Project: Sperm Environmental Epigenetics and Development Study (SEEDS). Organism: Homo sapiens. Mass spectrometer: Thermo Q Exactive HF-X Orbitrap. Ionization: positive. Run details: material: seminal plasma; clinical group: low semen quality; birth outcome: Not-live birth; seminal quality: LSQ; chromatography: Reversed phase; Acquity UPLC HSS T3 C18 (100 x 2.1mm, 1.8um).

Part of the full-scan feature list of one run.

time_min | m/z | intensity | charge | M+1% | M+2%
0.47 | 204.220 | 9.2e6 | - | - | -
0.47 | 71.575 | 8.6e6 | - | - | -
0.47 | 141.139 | 7.7e6 | - | - | -
0.47 | 72.081 | 7.6e6 | - | - | -
0.47 | 186.197 | 7.6e6 | - | - | -
0.47 | 159.131 | 4.3e6 | - | - | -
0.47 | 168.136 | 3.4e6 | - | - | -
0.47 | 70.065 | 3.3e6 | - | - | -
0.47 | 98.097 | 2.2e6 | - | - | -
0.47 | 239.665 | 2.2e6 | - | - | -
0.47 | 110.096 | 1.7e6 | - | - | -
0.49 | 193.113 | 1.2e7 | - | - | -
0.49 | 365.276 | 5.8e6 | - | - | -
0.49 | 105.005 | 4.2e6 | - | - | -
0.49 | 98.942 | 3.9e6 | - | - | -
0.49 | 186.958 | 2.7e6 | - | - | -
0.49 | 347.265 | 2.1e6 | - | - | -
0.49 | 138.126 | 2.1e6 | - | - | -
0.50 | 140.953 | 3.4e7 | - | - | -
0.50 | 146.944 | 2.3e7 | 1 | 14 | 60
0.50 | 232.928 | 2.2e7 | - | - | -
0.50 | 234.961 | 2.2e7 | - | - | -
0.50 | 126.937 | 2.1e7 | - | - | -
0.50 | 160.960 | 2.1e7 | 1 | 15 | 73
0.50 | 142.950 | 1.9e7 | 1 | 12 | -
0.50 | 147.112 | 1.9e7 | - | - | -
0.50 | 143.091 | 1.9e7 | - | - | -
0.50 | 240.917 | 1.7e7 | - | - | -
0.50 | 214.918 | 1.6e7 | - | - | -
0.50 | 106.963 | 1.6e7 | - | - | -
0.50 | 138.992 | 1.6e7 | - | - | -
0.50 | 162.991 | 1.6e7 | - | - | -
0.50 | 114.988 | 1.6e7 | - | - | -
0.50 | 232.999 | 1.6e7 | - | - | -
0.50 | 256.895 | 1.5e7 | - | - | -
0.50 | 200.973 | 1.5e7 | - | - | -
0.50 | 133.999 | 1.4e7 | 1 | 8 | -
0.50 | 128.934 | 1.3e7 | 1 | 15 | 62
0.50 | 258.928 | 1.3e7 | - | - | -
0.50 | 161.012 | 1.2e7 | - | - | -
0.50 | 165.025 | 1.2e7 | - | - | -
0.50 | 145.035 | 1.2e7 | - | - | -
0.50 | 242.914 | 1.1e7 | - | - | -
0.50 | 130.086 | 1.1e7 | - | - | -
0.50 | 166.986 | 1.1e7 | - | - | -
0.50 | 228.122 | 1.0e7 | - | - | -
0.50 | 284.172 | 1.0e7 | - | - | -
0.50 | 207.111 | 1.0e7 | - | - | -
0.50 | 124.974 | 9.0e6 | - | - | -
0.50 | 258.892 | 8.8e6 | - | - | -
0.50 | 260.925 | 8.6e6 | 1 | 22 | 54
0.50 | 172.979 | 8.4e6 | - | - | -
0.50 | 230.966 | 8.1e6 | - | - | -
0.50 | 198.940 | 7.9e6 | - | - | -
0.50 | 88.953 | 7.7e6 | - | - | -
0.50 | 89.963 | 7.3e6 | - | - | -
0.50 | 238.884 | 7.1e6 | - | - | -
0.50 | 153.006 | 6.2e6 | - | - | -
0.50 | 244.913 | 6.1e6 | - | - | -
0.50 | 134.035 | 6.1e6 | - | - | -
0.50 | 135.032 | 5.9e6 | - | - | -
0.50 | 260.890 | 5.7e6 | - | - | -
0.50 | 152.010 | 5.2e6 | - | - | -
0.50 | 234.997 | 4.8e6 | - | - | -
0.50 | 148.015 | 4.8e6 | - | - | -
0.50 | 91.024 | 4.5e6 | - | - | -
0.50 | 147.025 | 4.4e6 | - | - | -
0.50 | 147.050 | 4.3e6 | - | - | -
0.50 | 174.976 | 4.2e6 | - | - | -
0.50 | 201.974 | 4.1e6 | - | - | -
0.50 | 151.045 | 4.0e6 | - | - | -
0.50 | 172.942 | 4.0e6 | - | - | -
0.50 | 202.971 | 4.0e6 | - | - | -
0.50 | 163.045 | 3.9e6 | - | - | -
0.50 | 240.881 | 3.9e6 | - | - | -
0.50 | 254.933 | 3.7e6 | - | - | -
0.50 | 274.905 | 3.5e6 | - | - | -
0.50 | 147.072 | 3.4e6 | - | - | -
0.50 | 248.977 | 3.4e6 | - | - | -
0.50 | 250.939 | 3.3e6 | - | - | -
0.50 | 77.008 | 3.3e6 | - | - | -
0.50 | 176.974 | 3.2e6 | - | - | -
0.50 | 107.973 | 3.2e6 | - | - | -
0.50 | 112.958 | 3.1e6 | - | - | -
0.50 | 236.959 | 2.9e6 | - | - | -
0.50 | 328.898 | 2.8e6 | - | - | -
0.50 | 182.085 | 2.7e6 | - | - | -
0.50 | 274.941 | 2.7e6 | - | - | -
0.50 | 286.958 | 2.6e6 | - | - | -
0.50 | 270.910 | 2.6e6 | - | - | -
0.50 | 71.952 | 2.5e6 | - | - | -
0.50 | 154.932 | 2.4e6 | - | - | -
0.50 | 179.023 | 2.4e6 | - | - | -
0.50 | 159.629 | 2.3e6 | - | - | -
0.50 | 190.074 | 2.3e6 | - | - | -
0.50 | 344.876 | 2.1e6 | - | - | -
0.50 | 152.969 | 2.1e6 | - | - | -
0.50 | 284.925 | 2.1e6 | - | - | -
0.50 | 312.178 | 2.0e6 | - | - | -
0.50 | 242.880 | 2.0e6 | - | - | -
0.50 | 176.971 | 2.0e6 | - | - | -
0.50 | 162.580 | 1.9e6 | - | - | -
0.50 | 167.022 | 1.8e6 | - | - | -
0.50 | 330.931 | 1.8e6 | - | - | -
0.50 | 181.002 | 1.8e6 | - | - | -
0.50 | 152.111 | 1.7e6 | - | - | -
0.50 | 88.997 | 1.6e6 | - | - | -
0.52 | 129.102 | 2.0e7 | - | - | -
0.52 | 262.159 | 1.3e7 | - | - | -
0.52 | 262.151 | 9.1e6 | - | - | -
0.52 | 275.171 | 8.6e6 | - | - | -
0.52 | 227.103 | 7.1e6 | - | - | -
0.52 | 308.218 | 5.9e6 | - | - | -
0.52 | 118.078 | 5.5e6 | - | - | -
0.52 | 102.571 | 3.8e6 | - | - | -
0.52 | 122.568 | 2.9e6 | - | - | -
0.52 | 127.123 | 2.8e6 | - | - | -
0.52 | 202.191 | 2.8e6 | - | - | -
0.52 | 128.071 | 1.9e6 | - | - | -
0.52 | 74.975 | 1.8e6 | - | - | -
0.54 | 148.116 | 3.3e7 | - | - | -
0.54 | 110.071 | 1.9e7 | - | - | -
0.54 | 218.186 | 1.7e6 | - | - | -
0.55 | 272.944 | 1.1e7 | - | - | -
0.55 | 83.022 | 2.4e6 | - | - | -
0.57 | 362.926 | 3.4e7 | - | - | -
0.57 | 294.939 | 3.1e7 | - | - | -
0.57 | 327.052 | 3.1e7 | - | - | -
0.57 | 430.914 | 3.0e7 | - | - | -
0.57 | 378.900 | 2.6e7 | - | - | -
0.57 | 207.051 | 2.5e7 | - | - | -
0.57 | 446.888 | 2.4e7 | - | - | -
0.57 | 310.913 | 2.4e7 | - | - | -
0.57 | 178.059 | 2.1e7 | - | - | -
0.57 | 343.026 | 1.5e7 | - | - | -
0.57 | 259.064 | 1.4e7 | - | - | -
0.57 | 225.205 | 1.2e7 | - | - | -
0.57 | 190.912 | 1.2e7 | - | - | -
0.57 | 244.924 | 1.2e7 | - | - | -
0.57 | 283.138 | 6.9e6 | 1 | 12 | -
0.57 | 192.080 | 5.4e6 | - | - | -
0.57 | 124.923 | 5.3e6 | - | - | -
0.57 | 243.929 | 4.8e6 | - | - | -
0.57 | 248.098 | 4.1e6 | - | - | -
0.57 | 373.107 | 4.0e6 | - | - | -
0.57 | 176.936 | 2.8e6 | - | - | -
0.57 | 159.967 | 2.6e6 | - | - | -
0.57 | 278.109 | 2.2e6 | - | - | -
0.57 | 177.061 | 1.9e6 | - | - | -
0.57 | 256.127 | 1.8e6 | - | - | -
0.57 | 355.060 | 1.8e6 | - | - | -
0.58 | 142.949 | 2.5e7 | - | - | -
0.58 | 185.069 | 1.1e7 | - | - | -
0.58 | 305.120 | 8.0e6 | 1 | 12 | -
0.58 | 321.094 | 3.0e6 | - | - | -
0.58 | 108.949 | 2.6e6 | - | - | -
0.58 | 287.072 | 1.7e6 | - | - | -
0.58 | 299.112 | 1.6e6 | - | - | -
0.60 | 216.015 | 2.8e7 | - | - | -
0.60 | 194.033 | 2.7e7 | - | - | -
0.60 | 84.042 | 1.5e7 | - | - | -
0.60 | 218.150 | 1.2e7 | - | - | -
0.60 | 235.080 | 1.1e7 | - | - | -
0.60 | 257.062 | 9.8e6 | - | - | -
0.60 | 116.071 | 8.4e6 | - | - | -
0.60 | 179.062 | 6.2e6 | - | - | -
0.60 | 202.070 | 4.6e6 | - | - | -
0.61 | 261.088 | 3.2e7 | - | - | -
0.61 | 284.135 | 1.1e7 | - | - | -
0.61 | 232.140 | 1.1e7 | - | - | -
0.61 | 262.151 | 5.7e6 | - | - | -
0.64 | 134.045 | 2.8e7 | - | - | -
0.64 | 88.039 | 7.0e6 | - | - | -
0.64 | 76.039 | 6.2e6 | - | - | -
0.64 | 285.119 | 4.3e6 | - | - | -
0.64 | 290.146 | 3.8e6 | - | - | -
0.64 | 86.096 | 2.3e6 | - | - | -
0.65 | 184.073 | 3.5e7 | - | - | -
0.65 | 304.648 | 3.2e7 | 2 | 21 | -
0.65 | 280.092 | 2.5e7 | - | - | -
0.65 | 131.053 | 2.2e7 | - | - | -
0.65 | 216.063 | 1.2e7 | - | - | -
0.65 | 387.153 | 1.1e7 | - | - | -
0.65 | 238.092 | 7.9e6 | - | - | -
0.65 | 268.103 | 7.4e6 | - | - | -
0.65 | 414.162 | 6.9e6 | - | - | -
0.65 | 275.135 | 6.7e6 | - | - | -
0.65 | 220.082 | 6.1e6 | - | - | -
0.65 | 131.034 | 4.9e6 | - | - | -
0.65 | 126.022 | 4.7e6 | - | - | -
0.65 | 103.058 | 4.4e6 | - | - | -
0.65 | 90.091 | 4.2e6 | - | - | -
0.65 | 250.092 | 4.1e6 | - | - | -
0.65 | 257.124 | 2.0e6 | - | - | -
0.67 | 205.068 | 3.3e7 | - | - | -
0.67 | 260.053 | 2.7e7 | - | - | -
0.67 | 262.103 | 2.4e7 | - | - | -
0.67 | 309.129 | 2.1e7 | - | - | -
0.67 | 129.055 | 1.9e7 | - | - | -
0.67 | 223.092 | 1.7e7 | - | - | -
0.67 | 128.042 | 1.5e7 | - | - | -
0.67 | 124.039 | 1.4e7 | - | - | -
0.67 | 335.074 | 1.2e7 | - | - | -
0.67 | 147.065 | 1.0e7 | - | - | -
0.67 | 173.021 | 7.9e6 | - | - | -
0.67 | 111.044 | 7.8e6 | - | - | -
0.67 | 170.045 | 7.4e6 | - | - | -
0.67 | 207.093 | 6.5e6 | - | - | -
0.67 | 138.055 | 6.3e6 | - | - | -
0.67 | 83.049 | 4.8e6 | - | - | -
0.67 | 73.065 | 4.7e6 | - | - | -
0.67 | 252.108 | 4.5e6 | - | - | -
0.67 | 291.119 | 4.1e6 | - | - | -
0.67 | 172.061 | 2.6e6 | - | - | -
0.67 | 317.063 | 2.3e6 | - | - | -
0.68 | 109.029 | 2.7e7 | - | - | -
0.68 | 276.155 | 2.2e7 | 1 | 10 | -
0.68 | 87.044 | 1.7e7 | - | - | -
0.68 | 115.039 | 1.5e7 | - | - | -
0.68 | 163.060 | 1.4e7 | - | - | -
0.68 | 187.071 | 1.2e7 | - | - | -
0.68 | 86.032 | 1.0e7 | - | - | -
0.68 | 279.119 | 9.9e6 | - | - | -
0.68 | 81.034 | 9.8e6 | - | - | -
0.68 | 362.167 | 9.1e6 | - | - | -
0.68 | 292.114 | 8.5e6 | - | - | -
0.68 | 365.105 | 7.8e6 | - | - | -
0.68 | 369.150 | 7.0e6 | - | - | -
0.68 | 180.087 | 6.8e6 | - | - | -
0.68 | 117.055 | 6.7e6 | - | - | -
0.68 | 119.034 | 4.8e6 | - | - | -
0.68 | 113.000 | 4.5e6 | - | - | -
0.68 | 159.065 | 4.4e6 | - | - | -
0.68 | 155.010 | 4.2e6 | - | - | -
0.68 | 105.055 | 4.2e6 | - | - | -
0.68 | 198.097 | 4.1e6 | - | - | -
0.68 | 217.082 | 3.5e6 | - | - | -
0.68 | 83.060 | 3.5e6 | - | - | -
0.68 | 163.071 | 3.4e6 | - | - | -
0.68 | 123.065 | 3.2e6 | - | - | -
0.68 | 284.087 | 3.1e6 | - | - | -
0.68 | 73.028 | 3.0e6 | - | - | -
0.68 | 264.108 | 2.5e6 | - | - | -
0.68 | 133.050 | 2.1e6 | - | - | -
0.69 | 126.055 | 3.4e7 | - | - | -
0.69 | 277.140 | 2.1e7 | - | - | -
0.69 | 423.208 | 9.6e6 | - | - | -
0.69 | 87.079 | 7.2e6 | - | - | -
0.69 | 353.167 | 4.6e6 | - | - | -
0.69 | 115.050 | 4.3e6 | - | - | -
0.71 | 310.113 | 3.3e7 | 1 | 12 | -
0.71 | 361.172 | 2.8e7 | - | - | -
0.71 | 157.061 | 2.1e7 | - | - | -
0.71 | 292.103 | 1.4e7 | - | - | -
0.71 | 280.103 | 1.2e7 | - | - | -
0.71 | 162.076 | 1.2e7 | - | - | -
0.71 | 235.119 | 1.0e7 | - | - | -
0.71 | 332.095 | 6.3e6 | - | - | -
0.71 | 93.055 | 4.9e6 | - | - | -
0.71 | 173.042 | 3.7e6 | - | - | -
0.71 | 75.044 | 3.6e6 | - | - | -
0.71 | 324.092 | 2.6e6 | - | - | -
0.71 | 302.135 | 2.6e6 | - | - | -
0.71 | 552.191 | 1.9e6 | - | - | -
0.71 | 94.065 | 1.8e6 | - | - | -
0.73 | 139.058 | 2.3e7 | - | - | -
0.73 | 320.109 | 1.7e7 | - | - | -
0.73 | 366.140 | 1.6e7 | - | - | -
0.73 | 98.060 | 1.4e7 | - | - | -
0.73 | 270.108 | 7.4e6 | - | - | -
0.73 | 363.151 | 6.0e6 | - | - | -
0.73 | 108.044 | 5.5e6 | - | - | -
0.73 | 123.055 | 5.4e6 | - | - | -
0.73 | 287.171 | 5.2e6 | - | - | -
0.73 | 156.066 | 2.9e6 | - | - | -
0.73 | 80.050 | 2.0e6 | - | - | -
0.74 | 178.071 | 3.3e7 | - | - | -
0.74 | 187.080 | 3.2e7 | - | - | -
0.74 | 261.156 | 2.9e7 | - | - | -
0.74 | 333.140 | 2.7e7 | - | - | -
0.74 | 176.092 | 2.2e7 | - | - | -
0.74 | 245.083 | 2.1e7 | 1 | 12 | -
0.74 | 244.129 | 1.8e7 | - | - | -
0.74 | 331.161 | 1.7e7 | - | - | -
0.74 | 190.082 | 1.6e7 | - | - | -
0.74 | 362.167 | 1.3e7 | - | - | -
0.74 | 110.024 | 1.3e7 | - | - | -
0.74 | 282.118 | 1.2e7 | - | - | -
0.74 | 100.076 | 6.4e6 | - | - | -
0.74 | 241.071 | 5.6e6 | - | - | -
0.74 | 114.055 | 5.1e6 | - | - | -
0.74 | 341.155 | 5.1e6 | - | - | -
0.74 | 140.071 | 4.9e6 | - | - | -
0.74 | 234.145 | 4.7e6 | - | - | -
0.74 | 127.058 | 4.2e6 | - | - | -
0.74 | 159.077 | 3.2e6 | - | - | -
0.74 | 173.056 | 3.1e6 | - | - | -
0.74 | 143.034 | 2.0e6 | - | - | -
0.74 | 322.022 | 2.0e6 | - | - | -
0.74 | 100.039 | 1.8e6 | - | - | -
0.74 | 247.104 | 1.8e6 | - | - | -
0.76 | 464.235 | 2.7e7 | - | - | -
0.76 | 345.680 | 2.0e7 | - | - | -
0.76 | 171.077 | 1.3e7 | - | - | -
0.76 | 263.124 | 1.2e7 | - | - | -
0.76 | 252.606 | 1.1e7 | - | - | -
0.76 | 287.244 | 1.0e7 | - | - | -
0.76 | 231.098 | 9.8e6 | - | - | -
0.76 | 208.118 | 8.7e6 | - | - | -
0.76 | 384.150 | 6.9e6 | - | - | -
0.76 | 234.109 | 5.4e6 | - | - | -
0.76 | 530.209 | 4.5e6 | - | - | -
0.76 | 234.097 | 3.6e6 | - | - | -
0.76 | 185.092 | 2.9e6 | - | - | -
0.76 | 111.055 | 2.3e6 | - | - | -
0.76 | 285.138 | 1.8e6 | - | - | -
0.77 | 297.137 | 3.4e7 | - | - | -
0.77 | 241.082 | 3.1e7 | - | - | -
0.77 | 118.123 | 3.0e7 | - | - | -
0.77 | 134.118 | 2.9e7 | - | - | -
0.77 | 593.267 | 2.7e7 | - | - | -
0.77 | 110.071 | 2.7e7 | - | - | -
0.77 | 230.789 | 2.5e7 | - | - | -
0.77 | 296.651 | 2.0e7 | - | - | -
0.77 | 173.092 | 1.9e7 | - | - | -
0.77 | 245.137 | 1.8e7 | - | - | -
0.77 | 446.188 | 1.6e7 | - | - | -
0.77 | 203.103 | 1.5e7 | 1 | 11 | -
0.77 | 213.087 | 1.4e7 | - | - | -
0.77 | 74.096 | 1.3e7 | - | - | -
0.77 | 246.109 | 1.1e7 | - | - | -
0.77 | 238.038 | 1.0e7 | - | - | -
0.77 | 130.086 | 9.9e6 | - | - | -
0.77 | 467.878 | 9.8e6 | - | - | -
0.77 | 413.676 | 8.0e6 | - | - | -
0.77 | 212.103 | 7.6e6 | - | - | -
0.77 | 439.210 | 6.7e6 | - | - | -
0.77 | 302.098 | 6.2e6 | - | - | -
0.77 | 324.059 | 6.1e6 | - | - | -
0.77 | 248.113 | 6.0e6 | - | - | -
0.77 | 553.277 | 5.6e6 | - | - | -
0.77 | 405.162 | 4.7e6 | - | - | -
0.77 | 425.192 | 4.6e6 | - | - | -
0.77 | 351.160 | 4.5e6 | - | - | -
0.77 | 195.603 | 4.1e6 | - | - | -
0.77 | 246.145 | 4.0e6 | - | - | -
0.77 | 334.124 | 3.9e6 | - | - | -
0.77 | 313.114 | 3.3e6 | - | - | -
0.77 | 184.072 | 3.2e6 | - | - | -
0.77 | 318.130 | 3.2e6 | - | - | -
0.77 | 293.098 | 1.7e6 | - | - | -
0.77 | 95.060 | 1.7e6 | - | - | -
0.78 | 190.071 | 3.2e7 | - | - | -
0.78 | 160.061 | 1.1e7 | - | - | -
0.78 | 248.161 | 5.3e6 | - | - | -
0.78 | 142.050 | 3.7e6 | - | - | -
0.78 | 102.115 | 3.3e6 | - | - | -
0.78 | 189.105 | 3.2e6 | - | - | -
0.78 | 303.177 | 1.9e6 | - | - | -
0.80 | 83.013 | 2.3e7 | - | - | -
0.80 | 193.035 | 2.0e7 | - | - | -
0.80 | 115.039 | 1.9e7 | - | - | -
0.80 | 129.018 | 1.7e7 | - | - | -
0.80 | 218.150 | 1.5e7 | 1 | 9 | -
0.80 | 157.011 | 1.2e7 | - | - | -
0.80 | 505.189 | 9.7e6 | - | - | -
0.80 | 128.071 | 8.8e6 | - | - | -
0.80 | 304.648 | 8.3e6 | 2 | 24 | -
0.80 | 169.061 | 6.3e6 | - | - | -
0.80 | 143.034 | 4.0e6 | - | - | -
0.81 | 98.984 | 3.5e7 | - | - | -
0.81 | 203.053 | 1.8e7 | 1 | 6 | -
0.81 | 103.039 | 9.8e6 | - | - | -
0.81 | 91.039 | 8.7e6 | - | - | -
0.81 | 194.048 | 7.2e6 | - | - | -
0.81 | 675.246 | 7.2e6 | 1 | 32 | -
0.81 | 697.228 | 3.0e6 | - | - | -
0.81 | 146.027 | 2.7e6 | - | - | -
0.81 | 198.029 | 1.6e6 | - | - | -
0.81 | 259.620 | 1.6e6 | - | - | -
0.83 | 187.058 | 3.2e7 | 1 | 7 | -
0.83 | 274.092 | 1.5e7 | - | - | -
0.83 | 146.045 | 3.7e6 | - | - | -
0.83 | 338.126 | 2.3e6 | - | - | -
0.83 | 126.022 | 1.7e6 | - | - | -
0.83 | 121.029 | 1.5e6 | - | - | -
0.84 | 151.561 | 1.7e7 | - | - | -
0.84 | 199.021 | 9.5e6 | - | - | -
0.84 | 95.013 | 9.4e6 | - | - | -
0.84 | 141.018 | 6.8e6 | - | - | -
0.84 | 250.092 | 3.8e6 | - | - | -
0.84 | 265.000 | 2.3e6 | - | - | -
0.84 | 249.028 | 2.1e6 | - | - | -
0.84 | 72.080 | 1.8e6 | - | - | -
0.86 | 314.638 | 1.0e7 | - | - | -
0.86 | 546.216 | 8.5e6 | 1 | 19 | -
0.86 | 467.544 | 8.0e6 | 3 | 68 | -
0.86 | 174.087 | 4.3e6 | - | - | -
0.86 | 350.909 | 4.1e6 | - | - | -
0.88 | 700.812 | 2.5e6 | - | - | -
